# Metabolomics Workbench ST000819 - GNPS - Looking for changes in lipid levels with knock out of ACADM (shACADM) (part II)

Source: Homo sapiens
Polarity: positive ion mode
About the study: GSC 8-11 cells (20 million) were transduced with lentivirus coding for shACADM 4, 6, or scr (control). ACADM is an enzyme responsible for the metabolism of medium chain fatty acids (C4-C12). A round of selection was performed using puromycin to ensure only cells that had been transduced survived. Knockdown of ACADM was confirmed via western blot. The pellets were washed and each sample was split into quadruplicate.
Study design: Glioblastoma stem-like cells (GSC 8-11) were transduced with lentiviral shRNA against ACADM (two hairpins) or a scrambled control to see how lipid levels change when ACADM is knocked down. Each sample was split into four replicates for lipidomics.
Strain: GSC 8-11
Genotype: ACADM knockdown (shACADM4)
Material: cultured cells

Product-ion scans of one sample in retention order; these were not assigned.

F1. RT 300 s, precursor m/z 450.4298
59.063;59
60.065;11
60.086;2
67.058;1
69.077;2
71.084;2
81.072;2
88.113;2
95.088;3
109.099;2
123.085;2
137.131;3
141.118;3
141.165;1
149.026;6
185.163;2
263.270;2
363.273;3
387.406;1
391.291;4
397.371;3
404.402;2
409.361;4
415.389;4
432.377;2
432.392;7
432.421;4
433.322;10
433.402;34
450.426;100

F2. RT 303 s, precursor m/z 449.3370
59.064;58
140.072;1
403.400;2
431.385;5
449.334;100

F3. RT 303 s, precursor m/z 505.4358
59.063;24
165.092;1
177.095;1
180.079;1
191.114;1
203.144;1
217.120;1
219.136;1
231.141;1
427.335;1
427.358;6
427.378;1
445.352;2
447.360;1
447.384;3
487.352;1
487.376;13
503.819;2
505.433;100

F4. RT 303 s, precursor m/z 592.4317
59.069;3
146.152;2
195.174;3
280.165;22
280.191;2
313.274;59
436.270;6
451.410;18
534.351;28
592.430;100

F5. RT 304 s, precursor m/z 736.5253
184.072;17
678.503;100

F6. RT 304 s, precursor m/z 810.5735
184.073;14
550.485;14
625.513;6
651.522;3
679.510;4
725.490;4
752.520;100
792.580;7
793.631;2
810.586;62

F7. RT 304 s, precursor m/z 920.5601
577.514;100
625.513;4
643.520;10
700.479;3
858.458;3
860.471;11
860.508;2
903.524;61
920.564;9

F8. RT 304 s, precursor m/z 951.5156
204.085;3
349.001;10
366.129;1
366.148;1
520.500;3
603.510;1
603.530;7
658.225;6
674.511;2
700.487;6
701.496;5
836.316;3
844.599;4
847.406;3
862.585;4
862.610;5
866.490;3
866.531;3
889.455;3
889.484;5
891.407;4
891.512;4
907.400;1
907.462;2
913.430;1
942.981;3
943.025;5
951.528;100

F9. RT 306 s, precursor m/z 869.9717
138.050;13
168.064;21
184.071;22
204.088;55
264.270;25
366.136;79
479.197;8
483.240;10
502.507;8
512.189;100
517.425;26
520.469;6
520.504;10
520.523;55
641.400;19
653.530;13
678.519;6
679.505;13
682.548;23
684.483;10
700.482;62
700.589;7
701.467;7
701.516;16
731.284;10
793.561;14
796.944;19
810.616;14
811.593;35
811.660;11
835.624;7
838.943;24
838.981;14
844.600;22
862.630;36
869.969;75

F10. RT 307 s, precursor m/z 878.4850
184.073;4
204.085;3
313.276;2
366.139;16
512.197;13
520.511;4
564.213;3
599.500;22
600.500;28
601.506;100
627.531;11
641.409;2
678.489;6
678.524;3
682.549;3
700.484;7
702.499;3
796.940;5
818.482;4
820.516;2
843.494;2
843.584;2
844.606;8
860.622;9
861.534;33
862.611;3
869.974;16

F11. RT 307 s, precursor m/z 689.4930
146.981;3
184.072;25
450.294;3
495.440;8
517.420;8
641.415;18
671.517;3
678.503;100
689.497;32

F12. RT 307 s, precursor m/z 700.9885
146.981;23
413.201;6
414.223;3
472.270;4
495.439;35
496.443;8
517.420;56
518.424;18
641.410;100
642.416;31
678.505;3
698.227;3
700.989;54

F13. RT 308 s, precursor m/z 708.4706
184.075;15
282.271;2
313.274;40
454.301;7
523.469;100
525.448;18
549.487;11
567.459;4
593.507;16
593.524;7
641.398;13
649.419;17
650.483;2
650.518;29
657.357;3
691.456;5
691.496;9
700.486;40
700.517;3

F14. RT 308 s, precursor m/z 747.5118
59.065;3
146.992;3
184.070;38
185.081;11
311.258;57
313.275;100
337.268;77
339.282;36
339.299;22
494.310;4
495.322;16
562.477;4
575.505;4
689.508;7
689.532;20
702.502;7
729.486;12
729.512;11
730.485;5

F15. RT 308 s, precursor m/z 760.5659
184.073;21
450.294;3
517.420;3
619.471;2
641.411;7
700.484;59
702.501;100
760.571;91

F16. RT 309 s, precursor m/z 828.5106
184.072;2
549.483;4
550.488;4
551.491;10
577.515;100
811.487;18
828.519;52

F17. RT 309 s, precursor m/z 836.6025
184.072;8
651.529;3
776.473;11
778.533;100

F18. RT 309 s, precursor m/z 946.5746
603.532;100
929.544;69
946.571;18

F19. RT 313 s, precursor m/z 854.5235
575.500;3
576.505;5
577.507;17
603.533;100
837.504;20
854.533;62

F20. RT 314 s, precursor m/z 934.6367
415.174;3
471.236;4
527.297;7
563.218;2
581.235;5
583.357;2
591.533;2
599.491;1
619.285;3
637.298;7
639.422;2
675.346;4
693.359;12
731.411;7
749.423;19
787.475;1
805.488;6
843.543;1
861.539;1
861.570;1
874.449;1
874.483;1
899.583;1
917.549;1
917.585;1
934.634;100

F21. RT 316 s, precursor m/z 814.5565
313.272;2
337.272;6
339.289;100
361.272;62
363.288;5
387.287;5
537.488;15
597.485;5
598.489;38
625.516;15
755.529;2
756.541;13
761.496;2
761.520;5
779.519;21
797.525;60
814.551;77

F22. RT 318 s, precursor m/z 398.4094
59.063;100
59.086;4
88.115;4
102.126;4
255.139;2
340.356;62
353.368;3
381.250;5
381.306;7
381.360;3
398.407;93

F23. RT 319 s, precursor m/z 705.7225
125.000;3
184.072;100
185.076;29
331.336;3
340.357;53
349.345;7
366.373;62
703.269;3

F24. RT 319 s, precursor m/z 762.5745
184.073;13
704.520;100
762.573;33

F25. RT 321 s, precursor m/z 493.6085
59.064;6
83.087;10
94.112;4
101.120;7
102.127;43
103.087;18
103.091;7
103.130;7
128.079;12
165.079;14
165.094;31
167.088;9
307.105;32
363.174;28
364.176;42
364.190;21
366.364;21
367.346;14
392.303;65
419.233;23
420.234;94
429.360;46
430.365;34
430.394;19
445.366;70
475.346;8
476.305;100
476.437;60

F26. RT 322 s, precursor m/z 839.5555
339.288;4
623.501;100
780.555;2
781.551;15
822.524;20
839.544;37

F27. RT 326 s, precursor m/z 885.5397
184.072;4
339.288;6
581.307;2
625.514;100
700.532;7
727.509;3
754.533;22
885.538;59

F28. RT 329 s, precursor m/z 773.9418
138.056;5
151.038;3
167.026;5
168.065;9
179.033;5
184.071;21
204.080;21
256.076;6
264.265;25
274.092;100
275.089;5
292.099;88
339.299;3
366.141;86
450.279;8
454.142;10
454.159;20
528.190;4
530.541;8
548.533;98
549.532;7
557.490;15
566.548;22
575.508;4
619.403;10
628.385;25
628.414;40
657.229;77
657.267;14
710.590;24
714.507;7
715.532;30
715.549;24
755.542;8
764.942;5
773.942;77

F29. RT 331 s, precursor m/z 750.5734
184.072;20
692.519;100

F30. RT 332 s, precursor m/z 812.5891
184.072;11
535.507;4
626.518;2
627.525;6
754.533;100

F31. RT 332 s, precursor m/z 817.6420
184.072;9
313.273;4
314.274;2
337.276;3
338.271;2
339.286;13
340.290;13
363.288;12
364.290;12
365.301;3
366.305;3
389.303;3
390.304;3
600.503;3
601.505;9
628.535;2
730.534;100
764.525;4
782.544;8
800.549;20

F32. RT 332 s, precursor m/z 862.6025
184.072;10
601.515;6
602.520;31
731.541;5
804.550;100
862.598;34

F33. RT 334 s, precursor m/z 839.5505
184.073;9
623.502;47
780.552;7
781.555;100
822.527;9

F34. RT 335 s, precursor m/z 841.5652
339.288;3
340.292;2
388.289;2
625.516;100
652.533;4
783.560;10
806.534;2
824.542;22
841.566;36

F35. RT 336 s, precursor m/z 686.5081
146.979;1
481.461;4
503.432;1
545.450;19
627.430;19
686.505;100

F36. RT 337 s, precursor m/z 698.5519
105.070;4
262.253;28
264.265;7
280.262;3
369.353;2
413.322;5
488.483;2
500.481;13
513.237;4
518.492;39
533.378;3
536.506;5
569.300;5
591.360;2
625.356;18
647.420;4
653.442;22
680.539;100
681.426;57

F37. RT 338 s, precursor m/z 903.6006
341.303;2
342.306;2
625.516;17
626.518;100
886.547;22

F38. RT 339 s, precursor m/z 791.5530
575.501;100
602.519;18
774.526;19
791.551;18

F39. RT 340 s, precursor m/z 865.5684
184.073;5
649.516;100
806.563;4
807.569;61
848.537;22
865.568;48

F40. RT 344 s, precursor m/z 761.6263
184.073;25
703.570;100
761.621;19
